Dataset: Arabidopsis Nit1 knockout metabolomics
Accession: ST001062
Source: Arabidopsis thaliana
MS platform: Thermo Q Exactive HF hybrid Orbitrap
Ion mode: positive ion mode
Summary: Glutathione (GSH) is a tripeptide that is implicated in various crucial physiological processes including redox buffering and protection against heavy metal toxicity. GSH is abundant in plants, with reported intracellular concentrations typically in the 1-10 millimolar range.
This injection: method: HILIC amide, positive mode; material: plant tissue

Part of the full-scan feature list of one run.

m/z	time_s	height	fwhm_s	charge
233.113	400	1.5e6	3	-
252.126	400	1.5e6	2	-
84.045	400	1.4e6	8	-
321.108	400	1.3e6	2	-
230.152	400	2.9e6	3	-
358.099	400	1.4e6	3	-
355.187	401	9.9e6	2	1
424.212	401	5.2e6	2	1
209.085	401	3.7e6	4	-
293.113	401	2.1e6	2	-
400.245	401	1.7e6	2	-
328.197	401	1.6e6	2	-
183.149	401	1.3e6	3	-
234.020	401	8.4e6	3	1
384.177	401	8.2e6	2	1
100.076	401	6.0e6	2	-
160.076	401	2.4e6	2	-
567.267	401	1.4e6	1	-
386.145	401	1.4e6	4	-
377.075	402	6.4e6	2	1
321.095	402	3.5e6	3	1
393.143	402	2.3e6	2	1
338.138	402	2.0e6	2	-
95.060	402	5.5e6	3	1
292.133	402	3.4e6	2	1
144.079	402	2.3e6	3	-
267.111	402	1.3e6	2	-
74.097	403	3.0e6	8	-
343.043	403	1.9e6	2	-
112.896	403	4.4e6	6	-
385.107	403	3.4e6	2	1
223.054	403	1.9e6	2	-
181.038	403	1.1e7	2	-
100.076	403	7.4e6	3	-
114.893	403	1.3e6	4	-
169.074	404	1.1e7	3	1
132.121	404	7.9e6	3	1
124.923	404	2.8e6	2	-
117.102	404	1.5e6	3	-
210.080	404	1.3e6	3	-
188.071	404	6.2e6	3	1
243.053	404	2.3e6	3	1
396.151	404	2.2e6	2	1
417.080	404	1.3e6	3	-
281.009	405	2.7e6	3	1
103.054	405	2.4e6	2	1
118.065	405	1.9e6	5	-
325.960	405	3.2e6	3	1
409.921	406	2.8e6	3	1
380.218	406	2.7e6	2	1
202.918	406	2.0e6	3	-
418.174	406	1.4e6	2	1
506.206	406	1.3e6	2	1
581.164	406	3.3e6	3	1
560.235	406	2.6e6	3	1
317.155	406	2.6e6	3	2
619.120	406	1.4e6	3	1
100.076	407	5.6e6	10	-
76.076	407	1.8e6	3	-
379.079	407	1.3e6	4	1
417.035	408	2.3e6	3	1
137.063	408	5.2e6	3	1
299.116	408	4.8e6	3	1
443.096	409	5.1e6	2	1
240.082	409	4.4e6	20	1
163.090	409	3.8e6	4	1
422.166	409	3.3e6	3	1
304.080	410	1.4e6	3	-
160.108	411	9.2e6	3	1
144.102	412	3.2e6	4	1
123.928	412	2.0e6	4	-
86.097	412	5.6e6	3	1
182.058	412	5.3e6	4	1
291.975	412	2.6e6	3	1
518.059	413	7.0e6	3	1
242.061	413	6.8e6	3	1
400.146	413	5.5e6	3	1
238.093	413	4.0e6	3	1
438.102	413	4.0e6	3	1
639.976	413	2.9e6	2	1
375.937	413	1.3e6	3	-
204.106	413	1.8e6	3	1
79.990	413	1.3e6	5	-
409.130	414	1.3e6	3	-
122.919	414	1.5e6	5	-
122.920	415	1.5e6	3	-
229.066	416	4.0e6	2	1
226.066	416	2.9e6	9	1
354.119	416	1.6e6	2	1
392.075	416	2.5e6	2	1
430.031	416	1.5e6	2	-
291.851	418	4.6e6	10	-
88.076	418	2.0e6	2	-
794.616	418	2.0e6	9	1
462.767	418	1.7e6	9	-
79.990	418	1.6e6	3	-
626.693	419	4.6e6	9	1
710.655	419	2.8e6	9	-
712.653	419	2.1e6	9	-
796.615	419	1.6e6	6	1
546.728	419	1.6e6	9	-
878.577	419	1.3e6	7	-
210.882	419	1.6e6	11	-
234.126	419	1.5e6	16	-
72.710	419	1.5e6	10	-
122.930	420	1.9e6	14	-
122.920	420	1.6e6	5	-
119.090	421	3.2e6	1	1
188.051	421	8.4e6	3	1
282.178	421	4.0e6	2	1
291.234	421	2.2e6	2	-
273.121	421	2.0e6	2	-
164.093	421	1.5e6	2	-
100.076	422	4.8e6	3	-
74.097	422	3.4e6	3	-
207.117	422	2.7e6	2	-
126.137	422	2.0e6	3	-
218.169	422	1.5e6	2	-
229.066	422	1.5e6	2	-
188.111	422	6.4e6	13	1
104.071	422	1.5e6	3	-
222.197	422	1.3e6	2	-
217.119	422	1.3e6	4	-
146.064	423	3.3e6	7	-
261.156	423	2.8e6	4	1
441.179	423	2.5e6	3	1
291.975	423	2.0e6	3	-
479.135	423	1.5e6	3	-
208.014	423	1.1e7	3	1
353.171	423	2.0e6	3	1
130.086	424	2.9e6	3	1
353.064	424	1.5e6	3	1
74.097	424	3.4e6	5	-
277.158	425	2.5e6	3	1
392.075	426	6.7e6	3	1
207.065	426	3.7e6	3	1
430.031	426	1.4e6	3	1
332.134	426	5.3e6	6	1
290.064	426	2.5e6	3	1
194.118	426	1.6e6	3	1
321.095	427	9.1e6	3	1
63.064	427	2.0e6	3	-
118.065	427	1.5e6	32	-
342.141	429	6.8e6	3	1
326.145	429	4.9e6	2	1
208.181	429	4.9e6	2	1
335.074	429	4.0e6	3	1
380.097	429	3.7e6	2	1
307.079	429	3.6e6	2	1
180.088	429	2.7e6	3	1
374.145	429	2.5e6	2	1
347.074	429	2.2e6	2	1
267.111	429	1.9e6	5	-
587.138	429	1.4e6	3	1
129.121	429	6.6e6	3	1
88.076	430	6.7e6	7	-
252.207	430	6.4e6	2	1
74.097	430	3.7e6	4	1
332.248	430	2.8e6	2	1
166.628	430	2.4e6	2	2
396.177	430	2.3e6	3	1
146.060	431	8.1e6	2	1
325.140	432	5.8e6	2	-
323.056	432	5.6e6	3	1
793.330	432	2.8e6	3	1
576.229	432	5.9e6	2	1
132.102	432	3.2e6	6	-
597.158	432	2.1e6	2	1
386.131	433	9.7e6	3	1
224.078	433	8.6e6	3	1
88.076	433	6.7e6	4	-
100.076	433	6.3e6	13	1
504.043	433	2.6e6	3	1
483.114	433	2.5e6	2	1
541.999	433	2.4e6	2	1
146.081	433	2.0e6	5	-
466.087	433	1.7e6	3	1
117.102	433	1.3e6	2	-
256.202	434	1.8e6	2	1
215.187	434	2.0e6	2	1
176.092	434	1.6e6	7	1
282.120	435	4.8e6	2	1
217.119	435	4.4e6	3	1
215.050	435	1.9e6	2	-
141.001	435	1.3e6	34	-
88.076	436	5.8e6	4	-
578.245	436	2.0e6	2	1
174.035	437	1.0e7	3	1
133.032	437	4.0e6	3	-
158.061	437	2.8e6	3	-
490.192	437	1.4e6	5	-
271.151	437	1.0e7	2	1
174.095	437	2.2e6	14	1
135.643	437	1.7e6	2	-
136.517	437	1.7e6	2	-
104.053	437	1.4e6	3	-
118.069	438	1.0e7	3	1
260.053	438	8.2e6	7	1
305.121	438	6.7e6	3	1
300.048	438	3.0e6	2	-
